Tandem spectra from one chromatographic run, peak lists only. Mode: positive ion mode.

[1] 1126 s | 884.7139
           No.    Product m/z         height
--------------------------------------------
             1       280.2608              4
             2       494.5653              6
             3       704.6510             10
             4       705.6611              4
             5       722.6638            100
             6       723.6687             47
             7       724.6708             11
             8       884.7195              7

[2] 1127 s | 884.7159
           No.    Product m/z         height
--------------------------------------------
             1       494.5701              5
             2       704.6523              7
             3       705.6576              3
             4       722.6648            100
             5       723.6697             50
             6       724.6690             11
             7       884.7162              6

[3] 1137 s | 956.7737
           No.    Product m/z         height
--------------------------------------------
             1       261.2194              5
             2       278.2448              5
             3       279.2309              3
             4       379.1016              4
             5       758.7023             28
             6       759.7064             14
             7       776.7121            100
             8       777.7166             55
             9       778.7173             15
            10       938.7648              7
            11       939.7654              4

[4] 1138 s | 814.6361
           No.    Product m/z         height
--------------------------------------------
             1       295.0786             26
             2       311.0759             17
             3       313.0891             44
             4       367.1365             19
             5       369.1534            100
             6       370.1543             18
             7       425.2165             32
             8       443.2275             24
             9       481.2797             13
            10       499.2891             13
            11       555.3518             41
            12       556.3552             14
            13       611.4175             15
            14       667.4776             22

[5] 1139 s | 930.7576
           No.    Product m/z         height
--------------------------------------------
             1       732.6855             20
             2       733.6907             10
             3       750.6982            100
             4       751.7004             46
             5       752.7037             11
             6       912.7467             10
             7       913.7523              6

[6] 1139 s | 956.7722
           No.    Product m/z         height
--------------------------------------------
             1       261.2200              6
             2       278.2464              4
             3       379.1003              4
             4       758.7022             27
             5       759.7042             13
             6       776.7122            100
             7       777.7152             53
             8       778.7176             13
             9       938.7606              7
            10       939.7662              4

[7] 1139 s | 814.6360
           No.    Product m/z         height
--------------------------------------------
             1       295.0809             30
             2       313.0905             58
             3       314.0957             10
             4       367.1369             16
             5       369.1523            100
             6       370.1534             19
             7       387.1650             17
             8       425.2180             20
             9       443.2268             19
            10       481.2787             14
            11       499.2901             20
            12       555.3523             33
            13       611.4157             20
            14       667.4741             13

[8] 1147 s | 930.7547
           No.    Product m/z         height
--------------------------------------------
             1       732.6898             18
             2       733.6934             10
             3       748.7128              3
             4       750.6977            100
             5       751.7017             51
             6       752.7062             10
             7       766.7255              8
             8       767.7348              5
             9       912.7502              9
            10       913.7516              4

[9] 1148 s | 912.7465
           No.    Product m/z         height
--------------------------------------------
             1       309.0952             11
             2       311.1125             22
             3       351.1070             25
             4       407.1685             19
             5       425.1805             16
             6       481.2429             22
             7       537.3047             19
             8       593.3679             10
             9       723.5045             14
            10       732.6898             13
            11       750.6961            100
            12       751.6996             50
            13       752.7042             10
            14       835.6290             10

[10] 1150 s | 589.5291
           No.    Product m/z         height
--------------------------------------------
             1       107.0492             54
             2       109.1001             16
             3       137.1317             12
             4       147.0792             11
             5       149.0585            100
             6       161.1298             12
             7       167.0696             81
             8       203.1768             16
             9       285.2543             12
            10       409.3867             11
            11       419.3515             92
            12       420.3621             19
            13       475.4103             24
            14       587.5463             14

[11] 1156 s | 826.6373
           No.    Product m/z         height
--------------------------------------------
             1       267.0844             11
             2       283.0797             12
             3       285.0963             28
             4       307.0797             36
             5       325.0919             42
             6       381.1538            100
             7       382.1574             17
             8       437.2165             35
             9       455.2289             11
            10       567.3530             32
            11       568.3564             10
            12       623.4159             11
            13       666.6420             13
            14       679.4814             11

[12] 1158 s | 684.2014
           No.    Product m/z         height
--------------------------------------------
             1       167.0545             11
             2       177.1628              9
             3       225.0415              9
             4       239.0943             35
             5       299.0608             15
             6       355.0699             49
             7       356.0701             14
             8       359.0276             27
             9       409.3814             39
            10       410.3859             19
            11       429.0891            100
            12       430.0885             38
            13       431.0870             20
            14       684.2039             56

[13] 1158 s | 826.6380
           No.    Product m/z         height
--------------------------------------------
             1       267.0857             14
             2       283.0802             22
             3       285.0955             41
             4       307.0803             31
             5       325.0908             35
             6       381.1535            100
             7       382.1571             22
             8       397.2206             11
             9       437.2176             27
            10       455.2286             14
            11       567.3524             29
            12       568.3569             10
            13       623.4149             12
            14       679.4794             14

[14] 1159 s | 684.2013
           No.    Product m/z         height
--------------------------------------------
             1       167.0555             10
             2       221.0831             13
             3       225.0417             14
             4       239.0938             32
             5       299.0609             14
             6       355.0692             51
             7       356.0693             18
             8       357.0661              8
             9       359.0275             28
            10       409.3815             16
            11       429.0884            100
            12       430.0887             42
            13       431.0870             23
            14       684.2040             58

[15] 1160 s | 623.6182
           No.    Product m/z         height
--------------------------------------------
             1       135.1124             26
             2       165.0900             26
             3       175.1304             43
             4       185.1161             26
             5       191.1821             31
             6       309.3236             23
             7       327.2888             31
             8       337.2674             35
             9       409.3775             71
            10       410.3863             30
            11       423.3970             33
            12       565.5646            100
            13       622.0294             29
            14       623.6219             53

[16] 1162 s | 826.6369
           No.    Product m/z         height
--------------------------------------------
             1       285.0958             33
             2       307.0800             33
             3       325.0910             50
             4       381.1535            100
             5       382.1555             19
             6       397.2216             10
             7       437.2160             29
             8       455.2260             17
             9       493.2817             13
            10       511.2885             11
            11       567.3524             35
            12       568.3532             10
            13       623.4119             17
            14       679.4770             18

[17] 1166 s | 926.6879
           No.    Product m/z         height
--------------------------------------------
             1       323.1117            100
             2       324.1141             17
             3       341.1223             20
             4       362.1589             24
             5       363.1626             10
             6       380.1693             39
             7       381.1725             17
             8       383.1317              9
             9       435.2370             10
            10       453.2484             39
            11       454.2519              9
            12       492.2940             12
            13       565.3738             33
            14       737.5190             11

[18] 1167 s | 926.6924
           No.    Product m/z         height
--------------------------------------------
             1       323.1122            100
             2       324.1156             16
             3       341.1219             21
             4       362.1596             28
             5       363.1619             10
             6       380.1695             43
             7       381.1733             20
             8       435.2372             11
             9       453.2474             42
            10       492.2924             14
            11       565.3727             39
            12       566.3758             13
            13       677.4980             11
            14       737.5204             14

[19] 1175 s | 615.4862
           No.    Product m/z         height
--------------------------------------------
             1        95.0868              7
             2       109.1015              5
             3       123.1164              4
             4       135.1172              4
             5       137.1324             20
             6       149.1303              7
             7       163.1476              5
             8       191.1787              6
             9       203.1785              5
            10       257.2274              4
            11       259.2400             11
            12       271.2384              5
            13       409.3823            100
            14       410.3867             19

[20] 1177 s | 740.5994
           No.    Product m/z         height
--------------------------------------------
             1       149.0593              5
             2       221.0434              8
             3       239.0539             64
             4       240.0559              8
             5       241.0692              9
             6       257.0646            100
             7       258.0679             12
             8       259.0782              8
             9       369.1896             43
            10       370.1927             10
            11       481.3148             24
            12       482.3217              6
            13       593.4445             10
            14       723.5759              5

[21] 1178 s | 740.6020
           No.    Product m/z         height
--------------------------------------------
             1       149.0594              7
             2       177.0540              4
             3       221.0441              8
             4       239.0541             66
             5       240.0567              8
             6       241.0692              9
             7       257.0647            100
             8       258.0678             12
             9       259.0791              8
            10       369.1893             43
            11       370.1930              9
            12       481.3159             25
            13       482.3182              7
            14       593.4398             12

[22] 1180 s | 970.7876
           No.    Product m/z         height
--------------------------------------------
             1       261.2213              6
             2       278.2439              5
             3       772.7172             27
             4       773.7200             11
             5       790.7271            100
             6       790.8366              3
             7       791.7312             57
             8       792.7365             12
             9       952.7886              5

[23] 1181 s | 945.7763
           No.    Product m/z         height
--------------------------------------------
             1       261.2202              4
             2       278.2454              4
             3       746.7022             25
             4       747.7048             12
             5       748.7072              3
             6       764.7123            100
             7       765.7161             59
             8       766.7172             18
             9       926.7643              9
            10       927.7666              6

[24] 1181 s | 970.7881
           No.    Product m/z         height
--------------------------------------------
             1       261.2209              5
             2       278.2462              5
             3       772.7175             25
             4       773.7217             11
             5       790.7261            100
             6       790.8219              3
             7       791.7309             55
             8       792.7352             12
             9       952.7818              5
            10       968.7545              3

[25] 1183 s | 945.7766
           No.    Product m/z         height
--------------------------------------------
             1       261.2204              4
             2       278.2459              5
             3       746.7012             25
             4       747.7062             13
             5       748.7097              3
             6       764.7127            100
             7       765.7161             54
             8       766.7189             16
             9       926.7661              7
            10       927.7663              5

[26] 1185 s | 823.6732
           No.    Product m/z         height
--------------------------------------------
             1       250.1406              4
             2       278.1384             21
             3       279.1404              3
             4       322.1271            100
             5       323.1309             17
             6       340.1380             61
             7       341.1415             10
             8       452.2645             45
             9       453.2643             12
            10       564.3890             37
            11       565.3931             12
            12       610.4639              8
            13       676.5134             10
            14       677.5129              4

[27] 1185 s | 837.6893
           No.    Product m/z         height
--------------------------------------------
             1       279.0850             25
             2       297.0960            100
             3       336.1435             98
             4       337.1472             20
             5       354.1544             22
             6       409.2219             39
             7       448.2668              7
             8       466.2788             24
             9       521.3478              8
            10       539.3558              7
            11       578.4039             26
            12       579.4117              7
            13       651.4828             26
            14       690.5312              9

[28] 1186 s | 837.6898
           No.    Product m/z         height
--------------------------------------------
             1       279.0853             28
             2       297.0961            100
             3       334.1266              9
             4       336.1431             97
             5       337.1455             16
             6       354.1530             21
             7       409.2216             38
             8       466.2785             25
             9       521.3463              8
            10       539.3569              7
            11       578.4033             25
            12       579.4072              9
            13       651.4835             27
            14       690.5286              7

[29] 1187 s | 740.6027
           No.    Product m/z         height
--------------------------------------------
             1       221.0430             26
             2       239.0538             44
             3       241.0694            100
             4       257.0644             51
             5       259.0794             45
             6       351.1805             11
             7       369.1887             45
             8       371.2055             32
             9       481.3149             40
            10       482.3175             11
            11       483.3303             27
            12       593.4396             24
            13       594.4427             10
            14       723.5718             10

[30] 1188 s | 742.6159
           No.    Product m/z         height
--------------------------------------------
             1       169.0492              7
             2       221.0425              8
             3       239.0535             13
             4       241.0695            100
             5       242.0727             12
             6       257.0643             16
             7       259.0797             45
             8       369.1891             13
             9       371.2051             32
            10       372.2084              7
            11       481.3125             10
            12       483.3302             28
            13       484.3354              8
            14       595.4561              9

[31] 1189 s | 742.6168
           No.    Product m/z         height
--------------------------------------------
             1       169.0486              8
             2       197.0795              7
             3       223.0591              5
             4       239.0536              5
             5       241.0701            100
             6       242.0731             13
             7       259.0802             43
             8       260.0827              6
             9       369.1899              5
            10       371.2050             34
            11       372.2080              6
            12       483.3310             27
            13       484.3327              8
            14       595.4553              7

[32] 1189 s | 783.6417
           No.    Product m/z         height
--------------------------------------------
             1       101.0963             12
             2       109.1055             16
             3       176.1192              9
             4       259.0823             11
             5       371.2044             13
             6       409.3739             11
             7       425.3765             11
             8       426.3728              8
             9       433.3106              9
            10       509.4516             10
            11       510.4672              8
            12       603.4744             14
            13       747.5925             12
            14       783.6439            100

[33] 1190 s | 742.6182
           No.    Product m/z         height
--------------------------------------------
             1       169.0497              7
             2       195.0647              6
             3       197.0794              7
             4       223.0585              5
             5       241.0701            100
             6       242.0735             13
             7       259.0800             46
             8       260.0836              6
             9       371.2057             32
            10       372.2088              6
            11       483.3311             27
            12       484.3329              7
            13       595.4578              8
            14       596.4591              3

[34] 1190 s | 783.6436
           No.    Product m/z         height
--------------------------------------------
             1        95.0866             17
             2       117.0878              8
             3       175.1333             24
             4       223.0640              8
             5       233.1738             10
             6       259.0775              8
             7       371.1879              7
             8       409.3903             12
             9       434.2965             10
            10       509.4585             10
            11       523.4814              9
            12       538.4918              8
            13       602.4814             22
            14       783.6436            100

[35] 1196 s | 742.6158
           No.    Product m/z         height
--------------------------------------------
             1       169.0481              8
             2       221.0432             13
             3       239.0543             22
             4       241.0703            100
             5       242.0730             13
             6       257.0653             18
             7       259.0803             48
             8       369.1899             14
             9       371.2059             32
            10       481.3154             17
            11       483.3308             26
            12       593.4437             19
            13       594.4449              8
            14       595.4532              8

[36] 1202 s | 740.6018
           No.    Product m/z         height
--------------------------------------------
             1       113.1328              5
             2       149.0587              7
             3       177.0541              5
             4       239.0535            100
             5       240.0564             13
             6       241.0689             17
             7       257.0636             19
             8       259.0807              6
             9       351.1789              8
            10       369.1877             15
            11       371.2033              6
            12       481.3139             21
            13       483.3291              5
            14       593.4395             13

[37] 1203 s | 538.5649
           No.    Product m/z         height
--------------------------------------------
             1        95.0852             14
             2       109.0998             15
             3       281.2917             22
             4       282.2763             17
             5       299.3056             32
             6       377.3703             10
             7       480.5116            100
             8       481.5099             17
             9       483.4911             20
            10       484.4889             11
            11       501.4975             19
            12       502.5012             13
            13       519.5126             26
            14       520.5126             26

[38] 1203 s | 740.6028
           No.    Product m/z         height
--------------------------------------------
             1       113.1329              5
             2       149.0588              7
             3       177.0524              4
             4       221.0423              4
             5       239.0540            100
             6       240.0568             12
             7       241.0658              4
             8       257.0637             18
             9       351.1789              8
            10       369.1884             14
            11       481.3141             20
            12       482.3169              7
            13       593.4404             12
            14       594.4447              4

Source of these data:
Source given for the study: eudicotyledons
MS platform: Maxis II q-TOF
Preparation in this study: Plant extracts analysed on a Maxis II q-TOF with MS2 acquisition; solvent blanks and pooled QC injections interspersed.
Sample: material: main branch
Project: Various plant parts
